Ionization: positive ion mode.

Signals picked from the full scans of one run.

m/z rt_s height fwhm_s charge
596.579 1043 1.8e2 15 -
562.502 1043 2.5e2 41 -
622.595 1043 2.2e2 8 -
860.628 1043 1.8e2 5 1
529.405 1043 1.7e2 21 -
587.462 1044 1.8e2 4 -
766.512 1044 3.4e2 4 1
816.603 1044 2.5e2 5 1
771.471 1044 2.4e2 3 -
586.471 1045 1.8e2 6 -
648.603 1045 1.8e2 22 -
606.560 1045 2.7e2 23 -
524.488 1045 2.1e2 24 -
610.591 1045 1.9e2 9 -
772.576 1046 3.6e2 5 1
612.512 1046 1.7e2 8 -
620.575 1046 2.1e2 4 1
494.445 1046 1.7e2 14 -
454.366 1047 2.0e2 6 -
792.525 1047 1.0e3 3 1
797.480 1047 5.6e2 3 1
728.561 1047 3.6e2 5 1
806.543 1047 2.4e2 4 1
613.469 1047 2.3e2 3 -
588.511 1048 1.8e2 3 -
684.539 1048 3.9e2 3 -
552.515 1048 2.4e2 4 -
615.496 1048 1.7e2 21 -
642.543 1049 1.6e2 5 -
620.580 1049 2.2e2 8 -
445.306 1049 1.7e2 64 -
630.558 1049 1.6e2 6 -
640.515 1050 3.4e2 5 1
596.489 1050 3.0e2 5 1
482.418 1050 2.2e2 9 -
578.533 1051 2.7e2 22 -
601.476 1051 1.9e2 5 -
557.434 1051 1.8e2 9 -
552.493 1052 3.6e2 3 -
523.471 1052 1.6e2 18 -
588.517 1052 1.8e2 10 -
644.569 1052 1.6e2 20 -
508.457 1053 2.6e2 51 -
522.474 1053 2.6e2 49 -
520.457 1053 1.9e2 28 -
513.396 1053 1.8e2 11 -
699.567 1053 1.8e2 15 -
700.572 1053 1.8e2 11 -
469.378 1053 1.7e2 3 -
614.484 1053 2.4e2 3 -
510.472 1053 1.9e2 19 -
468.394 1053 1.8e2 6 -
102.126 1054 2.1e2 85 -
574.501 1055 1.8e2 7 -
579.523 1055 1.6e2 4 -
146.978 1056 3.6e2 15 -
776.197 1056 2.3e2 3 1
401.273 1057 2.5e2 46 1
357.250 1057 2.2e2 13 -
445.303 1058 2.1e2 12 -
622.591 1058 2.1e2 22 -
454.363 1060 2.2e2 11 -
636.600 1060 1.9e2 11 -
596.577 1060 1.8e2 10 -
565.506 1060 1.7e2 7 -
610.595 1061 1.8e2 11 -
542.419 1061 1.7e2 26 -
508.459 1061 2.0e2 8 -
560.487 1061 1.9e2 13 -
616.537 1062 1.8e2 9 -
574.495 1063 2.2e2 8 -
620.581 1063 2.1e2 9 -
646.584 1063 1.8e2 10 -
573.452 1063 1.8e2 5 -
546.471 1063 1.7e2 13 -
540.521 1063 1.6e2 40 -
632.577 1063 2.0e2 5 -
588.518 1063 1.9e2 6 -
648.603 1063 1.9e2 11 -
646.591 1063 1.7e2 25 1
532.456 1063 1.6e2 6 -
568.551 1064 1.7e2 35 -
494.443 1064 1.7e2 10 -
531.424 1064 1.6e2 5 -
551.502 1064 1.6e2 8 -
606.561 1064 2.5e2 6 1
482.415 1064 2.5e2 10 -
572.449 1064 2.5e2 14 -
570.447 1064 2.0e2 14 -
534.472 1064 1.9e2 9 -
610.584 1064 1.7e2 4 -
552.519 1065 2.6e2 11 1
564.519 1065 2.5e2 9 -
454.372 1065 2.4e2 4 -
580.548 1065 2.4e2 10 -
614.492 1065 2.4e2 13 -
574.503 1065 1.8e2 4 -
498.380 1065 1.8e2 7 -
628.526 1065 1.7e2 6 -
506.442 1065 1.7e2 38 -
521.448 1065 1.6e2 3 -
520.457 1066 1.8e2 5 -
562.504 1066 2.4e2 12 -
445.310 1066 1.8e2 3 -
650.614 1066 1.7e2 6 -
529.408 1067 1.6e2 3 -
144.977 1068 5.9e2 14 -
486.803 1068 2.7e2 3 1
490.793 1069 1.6e3 2 1
449.774 1069 7.3e2 2 1
467.784 1069 5.4e2 2 -
334.866 1069 5.3e2 3 -
453.773 1069 4.6e2 2 -
494.792 1069 4.3e2 2 -
488.802 1069 3.6e2 2 -
190.975 1069 6.7e2 2 -
102.506 1069 6.4e2 2 -
338.862 1069 6.2e2 2 -
121.957 1069 5.6e2 2 -
112.015 1069 5.0e2 3 -
184.983 1069 4.8e2 2 -
139.923 1069 4.6e2 4 -
103.506 1069 4.4e2 2 -
340.864 1069 4.2e2 3 -
192.975 1069 4.1e2 2 -
123.955 1069 3.5e2 2 -
139.987 1069 3.4e2 2 -
152.952 1069 3.4e2 3 -
194.975 1069 3.2e2 2 -
104.506 1069 2.7e2 2 -
143.959 1069 2.6e2 3 -
171.983 1069 2.5e2 2 -
109.961 1069 2.0e2 2 -
141.920 1070 5.3e2 3 -
293.845 1070 4.0e2 4 -
143.919 1070 3.8e2 3 -
285.849 1070 2.0e2 5 -
180.949 1070 3.8e2 4 -
172.953 1071 7.4e2 3 -
131.928 1071 4.5e2 3 -
144.981 1071 3.2e2 3 1
186.955 1072 3.2e2 12 -
149.952 1073 3.4e2 10 -
128.950 1074 2.6e2 19 1
151.950 1074 2.0e2 10 -
299.884 1074 1.7e2 7 -
158.957 1075 7.2e2 18 -
110.016 1075 4.8e2 15 -
154.986 1075 4.6e2 15 -
295.875 1075 2.1e2 10 -
182.979 1075 6.3e2 13 1
258.878 1076 3.6e2 16 1
159.967 1078 1.7e2 20 -
130.965 1078 3.7e2 19 -
113.958 1079 8.2e2 29 -
111.977 1079 1.9e2 8 -
141.952 1079 9.6e2 33 -
287.880 1080 4.5e2 12 -
246.857 1081 3.0e2 14 -
111.973 1081 1.7e2 11 -
